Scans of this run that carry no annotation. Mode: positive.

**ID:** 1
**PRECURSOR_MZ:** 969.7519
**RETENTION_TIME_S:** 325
MZ | RA
:-: | :-:
211.0638 | 73
223.0637 | 167
229.0733 | 132
247.0849 | 106
251.0930 | 239
269.1040 | 103
291.1248 | 249
309.1385 | 118
331.1566 | 995
332.1592 | 134
337.1756 | 122
349.1674 | 999
350.1719 | 290
355.1863 | 127
365.1611 | 75
367.1777 | 407
371.1556 | 79
435.2014 | 90
463.2334 | 82
464.2473 | 75
503.2672 | 120
515.3031 | 74
543.3019 | 165
583.3323 | 177
623.3615 | 169
641.3727 | 186
642.3785 | 84
659.3864 | 113

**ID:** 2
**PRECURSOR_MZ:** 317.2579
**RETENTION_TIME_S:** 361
MZ | RA
:-: | :-:
70.9366 | 89
115.0365 | 89
131.0841 | 131
133.1005 | 92
139.0767 | 79
147.1115 | 127
155.0569 | 87
167.0993 | 90
171.0824 | 89
181.0539 | 89
185.1340 | 131
201.0221 | 85
201.1595 | 117
204.0330 | 84
204.1809 | 87
219.1347 | 106
239.0982 | 80
247.0920 | 90
257.1541 | 80
265.1931 | 121
268.9000 | 94
277.1612 | 79
281.2051 | 90
299.2016 | 369
300.2169 | 87
305.1672 | 82
307.1608 | 82
315.1913 | 999

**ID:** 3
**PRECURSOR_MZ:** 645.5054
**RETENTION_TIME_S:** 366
MZ | RA
:-: | :-:
121.0266 | 23
149.0918 | 41
206.1263 | 24
207.0974 | 325
209.1013 | 27
211.0665 | 23
223.0657 | 56
225.0759 | 24
247.1286 | 120
303.6893 | 25
312.8448 | 23
315.1639 | 38
317.1544 | 37
317.2078 | 163
318.2124 | 35
331.1797 | 24
333.1709 | 68
334.1703 | 33
335.2176 | 999
336.2206 | 273
337.1100 | 23
337.2222 | 39
337.2635 | 24
349.1435 | 30
349.3183 | 24
351.1796 | 44
367.1644 | 28
609.1282 | 26

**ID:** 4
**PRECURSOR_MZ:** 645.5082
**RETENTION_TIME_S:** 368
MZ | RA
:-: | :-:
95.0465 | 33
175.1040 | 28
195.0988 | 76
207.0971 | 431
208.0992 | 70
211.0611 | 44
214.0850 | 28
223.0594 | 49
233.0195 | 28
241.0755 | 44
247.1280 | 67
248.1340 | 29
275.1980 | 57
288.1537 | 31
295.1728 | 36
317.2067 | 108
332.1881 | 36
333.1716 | 51
335.0856 | 31
335.2179 | 999
336.2209 | 279
337.2261 | 70
339.1933 | 33
343.2155 | 35
352.1865 | 47
425.1855 | 35
476.5039 | 32
505.2896 | 44

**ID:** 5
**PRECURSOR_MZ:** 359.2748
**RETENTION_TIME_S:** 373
MZ | RA
:-: | :-:
121.0268 | 78
135.0742 | 162
138.1302 | 71
139.0346 | 78
174.9678 | 102
176.1188 | 95
188.1607 | 78
189.0855 | 545
190.0909 | 102
220.0611 | 79
229.0768 | 114
229.1189 | 92
230.1255 | 732
231.1275 | 92
232.1269 | 81
245.1082 | 72
258.3207 | 75
259.1213 | 137
262.1137 | 103
271.1295 | 999
272.1343 | 159
283.2001 | 110
301.2099 | 78
302.2173 | 81
339.1904 | 128
341.2079 | 170
357.1674 | 93
357.2088 | 145

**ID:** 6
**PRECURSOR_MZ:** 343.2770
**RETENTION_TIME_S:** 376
MZ | RA
:-: | :-:
130.0708 | 159
135.0765 | 163
156.1047 | 163
157.0985 | 152
170.0116 | 183
175.0835 | 156
209.1280 | 166
227.1382 | 145
232.9219 | 166
244.0666 | 207
247.1703 | 159
254.1532 | 159
263.1230 | 159
271.1601 | 166
289.1880 | 163
291.9362 | 149
295.2374 | 176
298.0140 | 183
301.1385 | 142
304.1649 | 163
308.2642 | 166
323.1933 | 149
325.2089 | 415
326.1967 | 142
327.1872 | 194
327.2580 | 152
340.3742 | 142
341.2064 | 999

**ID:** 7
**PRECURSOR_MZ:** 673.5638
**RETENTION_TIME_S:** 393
MZ | RA
:-: | :-:
149.0843 | 115
152.0702 | 80
155.1513 | 88
162.0085 | 97
191.0666 | 279
192.0741 | 81
193.1154 | 76
209.0792 | 80
216.1106 | 78
226.9463 | 85
232.1390 | 130
235.1286 | 157
250.1426 | 86
251.0942 | 147
257.1070 | 354
263.0639 | 90
337.2307 | 371
338.2315 | 210
353.1945 | 100
358.1719 | 78
359.1142 | 137
359.2150 | 999
360.2157 | 411
361.2308 | 207
362.2376 | 80
363.2171 | 91
557.3065 | 149
652.3054 | 80

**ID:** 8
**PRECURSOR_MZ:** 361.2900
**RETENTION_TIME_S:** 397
MZ | RA
:-: | :-:
135.0729 | 174
139.0373 | 142
173.0892 | 93
183.1575 | 95
188.1447 | 95
190.0963 | 131
191.0671 | 203
192.1166 | 154
195.0958 | 149
199.0803 | 91
201.0877 | 104
230.1242 | 100
231.0954 | 151
232.1416 | 368
235.1259 | 144
237.1626 | 111
246.1207 | 147
257.1106 | 248
272.1812 | 93
273.1454 | 999
274.1459 | 127
313.1734 | 95
314.8805 | 93
322.9023 | 93
341.2099 | 305
343.2263 | 278
344.2321 | 133
359.2241 | 438

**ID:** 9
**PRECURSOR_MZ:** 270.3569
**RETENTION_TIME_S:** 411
MZ | RA
:-: | :-:
55.0718 | 799
125.1364 | 661
131.0857 | 999
166.8685 | 599
167.9269 | 569
185.0915 | 953
192.9695 | 784
193.0565 | 630
197.0441 | 569
197.1335 | 569
201.0088 | 615
205.1613 | 584
209.8922 | 630
216.0177 | 676
225.0262 | 615
226.9231 | 692
232.0457 | 569
233.1811 | 553
236.9344 | 584
240.9093 | 753
241.0174 | 599
242.9246 | 845
245.0885 | 984
254.2779 | 753

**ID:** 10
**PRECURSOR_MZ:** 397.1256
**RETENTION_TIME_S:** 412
MZ | RA
:-: | :-:
120.0872 | 524
135.0667 | 336
135.0852 | 475
155.0845 | 426
166.0567 | 434
168.0762 | 508
176.1230 | 393
191.1403 | 303
194.7982 | 319
199.0660 | 360
218.2021 | 328
221.9313 | 385
260.1700 | 328
269.1528 | 999
270.1520 | 368
271.8755 | 368
283.9157 | 368
286.3034 | 360
316.1210 | 442
317.1269 | 426
317.2226 | 319
320.2220 | 319
351.2003 | 401
353.8798 | 491
357.1431 | 336
357.1748 | 319
381.0561 | 344
384.7912 | 336

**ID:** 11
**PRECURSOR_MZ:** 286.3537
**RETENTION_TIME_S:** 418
MZ | RA
:-: | :-:
100.0751 | 288
103.0780 | 288
111.1138 | 282
131.0809 | 288
140.1047 | 341
148.0839 | 312
160.9945 | 259
174.0110 | 276
189.8739 | 276
193.1876 | 265
202.9320 | 306
207.8983 | 253
218.9379 | 253
220.9332 | 576
222.0470 | 259
222.9169 | 276
233.0409 | 323
238.0690 | 259
238.1150 | 341
243.0762 | 235
252.9304 | 306
258.8972 | 276
260.9123 | 317
263.1999 | 259
267.0598 | 306
268.3003 | 259
271.1935 | 282
284.3279 | 999

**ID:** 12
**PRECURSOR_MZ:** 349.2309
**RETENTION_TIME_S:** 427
MZ | RA
:-: | :-:
130.0735 | 415
149.0909 | 425
175.1446 | 405
185.1373 | 415
190.1539 | 415
201.0848 | 405
206.1573 | 485
213.9543 | 495
214.9919 | 386
215.1058 | 603
229.0777 | 514
233.0441 | 425
235.1309 | 752
245.1911 | 465
249.1400 | 712
250.8646 | 445
259.1825 | 386
261.1408 | 405
270.1360 | 465
270.3105 | 396
272.1187 | 445
272.9336 | 435
294.8792 | 425
295.1971 | 405
318.2483 | 405
323.8902 | 455
347.2557 | 999
347.2988 | 475

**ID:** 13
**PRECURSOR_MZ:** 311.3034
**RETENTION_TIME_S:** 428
MZ | RA
:-: | :-:
136.9913 | 610
164.1745 | 624
231.1459 | 555
235.0965 | 652
239.9307 | 569
240.9863 | 652
244.0113 | 610
254.8842 | 652
268.1866 | 652
293.2443 | 569
296.9076 | 333
303.0975 | 500
309.1246 | 500
309.1983 | 999

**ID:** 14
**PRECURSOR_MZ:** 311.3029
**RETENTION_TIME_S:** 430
MZ | RA
:-: | :-:
50.9909 | 304
91.0801 | 398
107.9685 | 291
115.0720 | 329
180.2281 | 266
190.1624 | 297
197.0238 | 240
199.1142 | 360
200.9976 | 278
212.0576 | 228
231.9761 | 323
233.0778 | 221
246.0305 | 272
249.9201 | 278
255.1007 | 329
261.0864 | 234
269.1493 | 259
291.2610 | 329
307.2145 | 297
308.2131 | 272
309.1354 | 512
309.2012 | 999
309.2552 | 341

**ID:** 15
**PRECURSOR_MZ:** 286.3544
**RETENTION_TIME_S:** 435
MZ | RA
:-: | :-:
65.0959 | 189
78.0659 | 211
103.0717 | 221
129.0853 | 227
145.1051 | 281
157.8728 | 211
169.1019 | 270
185.0800 | 254
187.1654 | 200
190.0299 | 221
207.0264 | 232
216.9394 | 248
220.9317 | 421
222.9016 | 281
241.1494 | 200
247.0703 | 189
248.9855 | 189
255.9715 | 275
259.9129 | 205
268.2949 | 416
271.1208 | 194
273.0941 | 200
280.9350 | 189
284.2910 | 194
284.3266 | 999

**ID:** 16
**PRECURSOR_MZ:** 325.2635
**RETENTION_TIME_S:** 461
MZ | RA
:-: | :-:
133.0943 | 530
137.1360 | 839
143.8354 | 506
147.1123 | 728
151.1250 | 567
151.1494 | 555
155.1024 | 481
158.9583 | 629
166.9047 | 666
169.1208 | 481
194.9044 | 604
201.1304 | 691
205.0190 | 691
219.8996 | 493
221.1440 | 493
229.0360 | 481
235.8972 | 530
249.1531 | 543
256.1670 | 530
266.1440 | 518
267.1743 | 604
282.2188 | 481
285.2866 | 481
286.3129 | 530
307.2642 | 863
310.7449 | 604
317.0818 | 481
323.2515 | 999

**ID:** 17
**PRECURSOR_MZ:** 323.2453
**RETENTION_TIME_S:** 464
MZ | RA
:-: | :-:
91.0534 | 706
93.0893 | 706
125.0986 | 706
128.0656 | 654
135.0832 | 999
153.0861 | 603
162.0267 | 723
169.0947 | 878
175.0421 | 637
214.9250 | 620
221.0460 | 637
230.8799 | 758
233.1598 | 878
246.0772 | 809
257.1935 | 861
260.7231 | 913
263.2068 | 706
276.2022 | 723
297.6922 | 775
317.1786 | 568
321.1654 | 672

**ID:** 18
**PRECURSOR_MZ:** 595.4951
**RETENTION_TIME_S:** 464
MZ | RA
:-: | :-:
60.9038 | 34
90.9756 | 45
127.8878 | 51
145.1272 | 42
153.0221 | 34
187.1633 | 34
226.9504 | 45
265.9457 | 34
274.2705 | 36
293.2071 | 41
302.1941 | 50
308.1815 | 38
316.6881 | 34
317.0758 | 42
317.1777 | 999
317.6807 | 54
318.1812 | 245
319.1853 | 49
321.1882 | 38
323.1930 | 69
327.1908 | 34
335.1906 | 330
337.1992 | 42
358.2032 | 56
369.8880 | 34
459.1687 | 40
535.2260 | 36
576.3763 | 39

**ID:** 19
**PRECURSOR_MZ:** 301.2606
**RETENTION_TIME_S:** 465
MZ | RA
:-: | :-:
75.0691 | 808
104.9294 | 764
110.0989 | 529
135.1180 | 897
145.1033 | 955
147.0277 | 602
147.1195 | 573
165.0865 | 808
215.8395 | 999
220.2125 | 602
221.1498 | 735
241.1938 | 588
244.0926 | 514
258.2769 | 661
259.0996 | 544
262.2134 | 632
281.0797 | 514
281.2366 | 602
282.2856 | 588
283.2663 | 690
299.2295 | 588

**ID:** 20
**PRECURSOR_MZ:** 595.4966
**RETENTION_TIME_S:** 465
MZ | RA
:-: | :-:
117.9509 | 30
219.8169 | 27
221.0640 | 28
226.9563 | 26
235.1396 | 33
241.2339 | 27
261.1252 | 28
263.1198 | 27
284.6851 | 29
288.3235 | 28
301.2039 | 33
317.1774 | 999
317.3724 | 26
317.6780 | 30
318.1819 | 252
319.2154 | 27
320.3828 | 31
323.1838 | 35
335.1902 | 357
336.1854 | 75
337.1800 | 38
396.1189 | 34
417.3069 | 33
459.1717 | 68
463.2175 | 30
498.2946 | 27
530.8983 | 29
593.3195 | 31

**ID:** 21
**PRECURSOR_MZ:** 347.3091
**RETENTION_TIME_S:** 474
MZ | RA
:-: | :-:
135.0523 | 671
145.0951 | 641
169.0885 | 865
182.1076 | 775
215.1835 | 999
232.1322 | 537
235.1258 | 582
237.0708 | 537
242.8765 | 596
245.0589 | 611
261.2327 | 537
265.1300 | 626
267.1789 | 537
285.1813 | 552
289.1975 | 596
302.8836 | 596
308.9873 | 552
332.2448 | 567
338.2067 | 626
345.1601 | 626
345.2229 | 522

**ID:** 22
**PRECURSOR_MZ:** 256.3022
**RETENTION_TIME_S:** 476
MZ | RA
:-: | :-:
99.9976 | 981
133.9313 | 767
147.0372 | 910
163.0773 | 820
183.0769 | 820
183.1119 | 803
186.9265 | 642
188.9839 | 856
201.9213 | 696
212.9424 | 999
213.0441 | 696
213.9194 | 731
231.0613 | 785
234.9436 | 696
236.9405 | 963
240.2670 | 714
240.8196 | 963
254.0716 | 785

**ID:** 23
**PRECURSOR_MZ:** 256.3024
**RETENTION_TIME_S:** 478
MZ | RA
:-: | :-:
53.0245 | 999
128.1483 | 671
133.1027 | 734
151.1093 | 609
156.8813 | 546
158.9247 | 624
172.9539 | 655
185.0472 | 765
215.9171 | 546
226.0622 | 577
231.0542 | 640
232.0172 | 624
233.0522 | 577
237.1845 | 593
240.2628 | 655
252.0345 | 655
254.1909 | 734

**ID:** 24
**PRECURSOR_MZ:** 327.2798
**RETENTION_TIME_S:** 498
MZ | RA
:-: | :-:
124.9046 | 681
128.9475 | 511
130.9077 | 545
161.1307 | 409
163.1150 | 613
187.0539 | 545
228.8785 | 545
235.7496 | 409
236.9797 | 522
239.1263 | 420
245.8892 | 466
255.1253 | 409
263.9557 | 420
267.2676 | 397
273.8710 | 500
277.2278 | 397
285.2854 | 420
286.3041 | 488
287.3162 | 431
299.1873 | 420
305.0440 | 579
315.0847 | 556
325.2414 | 420
325.2701 | 999

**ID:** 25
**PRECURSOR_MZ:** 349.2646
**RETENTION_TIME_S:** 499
MZ | RA
:-: | :-:
97.0614 | 656
117.9958 | 671
229.1885 | 522
235.1233 | 522
239.1014 | 612
242.0682 | 730
281.8967 | 492
283.2214 | 582
305.2280 | 612
317.9101 | 567
329.2196 | 716
331.1871 | 999
340.0621 | 537
345.1979 | 641
347.1970 | 432
347.2581 | 880

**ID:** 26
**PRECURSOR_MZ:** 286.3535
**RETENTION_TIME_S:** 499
MZ | RA
:-: | :-:
70.0026 | 471
71.9933 | 471
131.0829 | 442
162.0971 | 394
188.0213 | 461
205.1320 | 586
217.8785 | 394
218.1518 | 394
220.9328 | 375
224.0322 | 432
227.8406 | 471
229.1313 | 576
235.0958 | 452
243.2299 | 999
244.2187 | 240
284.2892 | 317
284.3362 | 442

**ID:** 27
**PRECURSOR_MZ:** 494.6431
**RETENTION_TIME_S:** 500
MZ | RA
:-: | :-:
146.0945 | 239
207.1752 | 314
222.0524 | 233
222.9282 | 239
226.9487 | 773
237.2123 | 283
262.9216 | 226
270.3184 | 333
288.9234 | 999
292.9197 | 333
297.2036 | 264
322.1900 | 308
338.1232 | 276
349.2054 | 314
354.2873 | 233
360.8775 | 289
388.1476 | 239
409.0355 | 346
413.8640 | 251
425.1314 | 245
427.1406 | 233
429.1607 | 327
438.6819 | 239
451.3576 | 364
459.2015 | 302
467.3367 | 308
492.2901 | 233
492.3917 | 258

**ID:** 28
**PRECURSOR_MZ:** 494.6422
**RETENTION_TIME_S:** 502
MZ | RA
:-: | :-:
162.1325 | 299
203.1838 | 248
223.1333 | 235
226.9525 | 286
288.9221 | 999
289.9160 | 274
305.9272 | 280
311.0063 | 248
339.2183 | 254
356.8984 | 242
362.9145 | 305
375.2418 | 274
384.1854 | 274
386.1697 | 235
398.8548 | 235
404.8476 | 248
456.4035 | 344
457.8078 | 280
464.0980 | 293
475.9556 | 305
487.5057 | 223
491.3532 | 280
492.5373 | 274

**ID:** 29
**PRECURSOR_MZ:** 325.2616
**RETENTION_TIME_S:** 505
MZ | RA
:-: | :-:
65.9175 | 936
109.0983 | 936
137.0912 | 893
137.1308 | 765
221.1253 | 808
229.8461 | 914
249.1019 | 829
277.2116 | 553
281.2455 | 872
285.2729 | 808
286.3127 | 893
297.2245 | 850
314.0363 | 765
323.1991 | 999

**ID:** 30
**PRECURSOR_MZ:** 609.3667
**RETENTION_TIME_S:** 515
MZ | RA
:-: | :-:
226.9489 | 309
459.2204 | 475
460.2139 | 215
475.2125 | 229
476.2161 | 644
477.2175 | 320
485.2235 | 461
489.2192 | 260
494.2703 | 274
503.2352 | 243
504.2440 | 331
513.2234 | 278
515.2391 | 496
521.2478 | 447
531.2358 | 999
532.2384 | 468
533.2558 | 243
535.2151 | 215
545.2305 | 229
549.2404 | 302
550.2551 | 739
551.2552 | 577
559.2298 | 668
560.2357 | 732
560.3035 | 218
577.2402 | 457
578.2468 | 348
591.2613 | 788

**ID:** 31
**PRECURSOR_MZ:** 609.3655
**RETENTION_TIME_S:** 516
MZ | RA
:-: | :-:
226.9486 | 698
241.1681 | 275
433.2509 | 465
461.1927 | 312
475.2062 | 275
476.2229 | 322
477.2197 | 397
485.2280 | 328
486.2245 | 365
489.2330 | 344
492.2466 | 275
499.2032 | 523
500.2164 | 397
504.2397 | 502
516.2443 | 450
521.2161 | 312
525.2477 | 375
531.2335 | 830
532.2464 | 275
549.2381 | 338
550.2570 | 962
551.2565 | 793
559.2305 | 999
577.2733 | 322
583.7953 | 307
591.2552 | 645
599.6610 | 301
606.4001 | 275

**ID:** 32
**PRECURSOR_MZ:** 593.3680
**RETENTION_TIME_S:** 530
MZ | RA
:-: | :-:
226.9462 | 97
274.2562 | 110
278.9933 | 121
316.0709 | 121
324.8771 | 112
335.0013 | 119
417.2032 | 128
446.2144 | 125
447.2128 | 236
459.2181 | 99
460.2206 | 272
461.2294 | 169
462.2327 | 128
487.2730 | 106
488.2506 | 130
489.2708 | 160
505.2185 | 413
519.2336 | 298
519.2839 | 119
533.2526 | 999
534.2566 | 445
535.2553 | 106
535.4041 | 102
564.2198 | 106
565.2780 | 203
575.2086 | 115
575.9774 | 99
577.7318 | 108

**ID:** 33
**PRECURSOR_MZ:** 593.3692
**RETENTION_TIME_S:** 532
MZ | RA
:-: | :-:
226.9509 | 72
263.1195 | 55
391.0934 | 56
433.2281 | 56
446.2054 | 77
447.2162 | 158
459.2159 | 159
460.2232 | 248
461.2306 | 204
462.2300 | 65
463.2060 | 62
473.2271 | 68
474.2336 | 60
477.2281 | 67
487.2426 | 73
489.2243 | 70
492.2529 | 101
505.2221 | 152
506.2292 | 67
519.2238 | 58
520.2343 | 93
533.2510 | 999
534.2520 | 324
535.2510 | 129
561.2436 | 79
564.2274 | 63
565.2742 | 126
591.4360 | 75

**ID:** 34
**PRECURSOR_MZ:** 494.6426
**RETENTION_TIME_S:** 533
MZ | RA
:-: | :-:
118.9231 | 542
167.1098 | 494
184.9718 | 566
205.0980 | 674
207.9555 | 433
219.0967 | 445
226.9502 | 915
242.2791 | 445
265.8087 | 626
270.3232 | 746
283.1782 | 445
288.9213 | 999
289.0462 | 542
290.9239 | 530
292.9303 | 554
309.2823 | 421
326.1179 | 469
338.8633 | 433
351.7635 | 542
356.9256 | 433
362.9644 | 602
366.2137 | 674
409.2655 | 518
451.2567 | 506
473.8571 | 542
491.5668 | 530
491.6021 | 602
492.1141 | 542

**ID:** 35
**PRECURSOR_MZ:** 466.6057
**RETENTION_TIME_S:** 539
MZ | RA
:-: | :-:
52.9958 | 934
137.0940 | 693
209.0685 | 725
242.2879 | 902
243.2816 | 999
249.1436 | 709
267.0734 | 564
274.1093 | 580
302.2145 | 741
422.3535 | 757
424.1573 | 757
426.2669 | 741
442.1677 | 628
460.8815 | 612
463.3460 | 741

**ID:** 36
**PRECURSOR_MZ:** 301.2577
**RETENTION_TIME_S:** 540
MZ | RA
:-: | :-:
97.0989 | 151
109.0984 | 165
117.8555 | 187
123.1161 | 184
154.1244 | 136
169.1954 | 128
187.1930 | 151
201.1835 | 151
239.2343 | 147
240.2354 | 184
242.1585 | 176
254.7570 | 191
257.2444 | 407
258.1547 | 162
258.2511 | 999
259.2464 | 165
266.0232 | 184
276.1555 | 195
276.2594 | 132
287.7249 | 147
299.1151 | 165
299.1633 | 132
299.3148 | 147

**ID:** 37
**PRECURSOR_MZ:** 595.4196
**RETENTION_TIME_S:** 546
MZ | RA
:-: | :-:
158.9649 | 267
192.1262 | 148
207.1035 | 155
214.9182 | 141
283.1408 | 159
307.1572 | 159
355.2956 | 141
384.0877 | 188
397.0561 | 188
421.2449 | 173
431.1770 | 206
435.2496 | 299
446.2091 | 144
460.1614 | 152
463.3135 | 159
479.2551 | 148
494.4826 | 144
522.2906 | 227
524.8409 | 159
530.8771 | 141
532.7176 | 155
533.2512 | 303
534.2556 | 213
564.2200 | 148
564.3051 | 152
566.2879 | 198
591.4415 | 177
593.2725 | 999

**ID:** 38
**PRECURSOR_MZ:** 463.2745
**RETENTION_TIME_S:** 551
MZ | RA
:-: | :-:
107.8586 | 999
151.1488 | 666
228.1774 | 648
239.0832 | 888
247.8312 | 870
283.2686 | 870
321.2122 | 703
327.2273 | 629
336.1757 | 703
339.2151 | 648
342.1431 | 666
363.2412 | 722
379.8367 | 722
396.2169 | 870
438.3115 | 796
461.3628 | 666

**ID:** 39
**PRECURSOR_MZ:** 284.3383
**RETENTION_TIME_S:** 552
MZ | RA
:-: | :-:
95.0851 | 765
97.1007 | 416
107.0867 | 545
111.1171 | 492
113.0584 | 363
121.0987 | 651
125.0925 | 401
126.0816 | 454
135.1103 | 341
139.1101 | 492
140.1100 | 341
153.1212 | 545
157.1223 | 643
163.1463 | 598
164.1475 | 484
169.0215 | 424
177.1601 | 712
178.1570 | 689
181.1541 | 833
194.0983 | 409
195.1645 | 401
203.1752 | 348
243.1499 | 341
247.2400 | 893
256.1941 | 348
265.2535 | 999
269.1838 | 371
271.3303 | 386

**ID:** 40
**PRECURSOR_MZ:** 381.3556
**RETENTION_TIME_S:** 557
MZ | RA
:-: | :-:
109.1002 | 999
122.0518 | 390
144.9520 | 529
157.1338 | 430
185.0100 | 360
189.0056 | 370
201.0791 | 360
209.1544 | 410
240.0139 | 350
252.8767 | 439
295.1868 | 380
295.2278 | 410
300.8423 | 350
309.7835 | 569
310.1129 | 390
330.2216 | 449
331.2133 | 350
338.6550 | 380
339.1497 | 439
339.1820 | 350
340.1878 | 410
345.0323 | 449
359.2130 | 370
364.3009 | 380

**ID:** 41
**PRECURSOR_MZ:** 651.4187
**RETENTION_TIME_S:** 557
MZ | RA
:-: | :-:
226.9539 | 202
237.0812 | 145
294.9406 | 145
301.2049 | 148
362.9194 | 202
431.0462 | 188
442.8744 | 158
466.8476 | 138
490.3238 | 141
491.2321 | 128
496.1232 | 128
500.2503 | 138
501.2569 | 151
515.2339 | 145
517.2645 | 141
533.2581 | 135
543.2449 | 128
561.2866 | 687
562.2932 | 363
563.2778 | 145
567.3655 | 178
589.2792 | 999
590.2804 | 323
591.2953 | 521
601.2811 | 236
602.2766 | 124
606.3039 | 158
649.4423 | 131

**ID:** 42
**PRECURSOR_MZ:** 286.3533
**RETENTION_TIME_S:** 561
MZ | RA
:-: | :-:
121.0972 | 376
157.0990 | 336
180.9743 | 304
184.8857 | 312
218.9117 | 384
218.9323 | 304
220.9373 | 951
224.1313 | 392
239.1238 | 360
248.2363 | 288
263.1551 | 336
269.3124 | 376
283.2224 | 320
284.2949 | 999
284.3255 | 951

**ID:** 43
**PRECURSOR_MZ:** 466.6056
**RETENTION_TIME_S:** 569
MZ | RA
:-: | :-:
132.9845 | 652
226.9509 | 707
242.2845 | 999
301.1788 | 486
326.2422 | 555
330.9108 | 555
335.2917 | 541
361.0581 | 500
399.2914 | 707
419.4495 | 527
420.2039 | 527
432.9099 | 541
461.1563 | 513

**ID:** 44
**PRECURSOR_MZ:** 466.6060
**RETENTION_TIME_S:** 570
MZ | RA
:-: | :-:
93.0663 | 406
106.9472 | 604
118.1433 | 453
128.9524 | 569
138.0161 | 406
222.2641 | 546
242.2808 | 999
243.0426 | 465
243.2785 | 418
246.1304 | 592
247.8540 | 569
285.0847 | 651
313.1633 | 453
332.6898 | 511
338.7326 | 418
420.3740 | 627
434.9318 | 581
439.2386 | 441
444.3256 | 522
457.2182 | 465
461.2233 | 557

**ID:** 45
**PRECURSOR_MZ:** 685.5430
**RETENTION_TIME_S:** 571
MZ | RA
:-: | :-:
140.0647 | 680
158.9655 | 493
200.0841 | 506
206.1601 | 533
226.9512 | 999
230.9250 | 733
281.0525 | 533
295.0740 | 533
313.1205 | 560
327.0897 | 493
333.1978 | 626
373.0986 | 586
376.2539 | 533
377.3434 | 533
385.2212 | 493
398.8959 | 653
463.1695 | 506
484.2826 | 626
535.0604 | 520
543.1523 | 626
549.3298 | 600
602.8294 | 493
611.7070 | 600
617.0351 | 573
620.4661 | 546
669.4990 | 626
683.3357 | 573
683.9445 | 493

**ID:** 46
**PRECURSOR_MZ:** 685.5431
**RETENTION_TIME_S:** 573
MZ | RA
:-: | :-:
97.0638 | 506
145.0937 | 649
158.9603 | 467
160.9695 | 480
184.8858 | 467
226.9507 | 986
249.0336 | 467
252.8834 | 493
264.1215 | 999
272.1880 | 545
298.2798 | 558
305.1458 | 480
306.9076 | 545
346.8024 | 493
384.3784 | 597
392.0293 | 545
416.8717 | 493
419.1424 | 467
547.1635 | 493
556.3926 | 506
600.7844 | 493
640.7489 | 519
650.4029 | 519
653.8846 | 493
664.5548 | 558
675.9684 | 584
682.4092 | 480
683.9858 | 610

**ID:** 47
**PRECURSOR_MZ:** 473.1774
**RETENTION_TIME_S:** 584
MZ | RA
:-: | :-:
75.9561 | 75
97.8751 | 65
116.0510 | 84
128.1397 | 71
140.0645 | 65
140.8737 | 81
172.1150 | 154
173.1178 | 73
189.1532 | 71
210.0763 | 63
238.9048 | 75
272.0231 | 71
287.0465 | 57
288.9143 | 73
340.3012 | 71
357.8295 | 60
361.1882 | 86
406.1229 | 58
408.9395 | 83
411.7497 | 63
413.7797 | 68
421.1239 | 78
433.8270 | 60
441.2710 | 75
469.0213 | 78
471.1015 | 999
471.2729 | 62
471.3292 | 208

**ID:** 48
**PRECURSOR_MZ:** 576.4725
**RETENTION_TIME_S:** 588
MZ | RA
:-: | :-:
67.9499 | 307
210.1116 | 342
220.9333 | 400
232.1368 | 321
250.1531 | 314
263.1618 | 342
288.9254 | 357
301.1788 | 328
301.2504 | 307
308.1503 | 364
308.8914 | 307
439.2511 | 307
440.9673 | 328
441.2766 | 342
442.8758 | 414
514.7471 | 342
540.8456 | 307
546.3725 | 314
551.5021 | 400
565.3797 | 371
565.4004 | 335
566.8878 | 335
570.6805 | 321
573.3920 | 999
573.9111 | 435
574.3779 | 428
574.4177 | 585
574.9088 | 728

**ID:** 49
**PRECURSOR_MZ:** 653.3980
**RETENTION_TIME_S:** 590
MZ | RA
:-: | :-:
158.0487 | 300
158.9608 | 387
226.9535 | 393
243.1327 | 306
273.1545 | 281
422.2439 | 431
428.2459 | 294
437.1972 | 337
448.2634 | 294
451.2074 | 525
459.2338 | 294
465.2220 | 306
466.2352 | 724
503.2456 | 862
521.2941 | 618
538.2707 | 281
548.9253 | 287
549.2886 | 999
550.2812 | 518
565.2816 | 425
566.2933 | 400
576.2736 | 400
593.2711 | 450
607.3154 | 456
618.8275 | 312
621.4197 | 300
635.2936 | 406
644.6195 | 281

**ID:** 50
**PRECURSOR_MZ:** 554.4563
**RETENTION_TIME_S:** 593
MZ | RA
:-: | :-:
144.0738 | 532
158.1132 | 513
216.8312 | 421
226.9555 | 357
226.9795 | 513
272.9398 | 412
294.9356 | 431
313.2856 | 357
327.1576 | 449
352.8925 | 522
362.9216 | 412
402.8126 | 449
417.2283 | 412
420.8799 | 357
482.5184 | 467
493.5591 | 458
504.7382 | 449
510.4016 | 357
510.9549 | 403
511.8280 | 394
516.5625 | 440
521.7233 | 412
524.3725 | 394
539.2759 | 394
543.3632 | 421
551.8945 | 751
552.3879 | 999
552.8896 | 449

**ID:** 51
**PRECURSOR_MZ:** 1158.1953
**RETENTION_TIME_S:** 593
MZ | RA
:-: | :-:
48.9145 | 54
151.0192 | 62
226.9479 | 131
250.8170 | 57
283.0175 | 57
363.9397 | 67
430.9004 | 65
461.3758 | 54
492.5576 | 57
494.5640 | 999
494.9220 | 62
495.5674 | 355
496.4996 | 65
518.8449 | 75
521.7051 | 62
598.1610 | 76
665.2921 | 56
680.7098 | 66
684.7247 | 56
685.4568 | 81
692.4440 | 56
765.0706 | 150
766.2712 | 59
863.1011 | 62
1054.7083 | 63
1099.6885 | 67
1102.7069 | 57
1145.6282 | 57

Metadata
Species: Cyanobacteria
Mass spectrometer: maXis
Preparation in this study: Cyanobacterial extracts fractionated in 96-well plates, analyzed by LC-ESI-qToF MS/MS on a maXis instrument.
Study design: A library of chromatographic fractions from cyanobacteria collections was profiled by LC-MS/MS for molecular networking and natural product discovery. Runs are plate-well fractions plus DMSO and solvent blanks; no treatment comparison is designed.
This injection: method: LC-ESI-qToF MS/MS, maXis
Title: Cyanobacteria
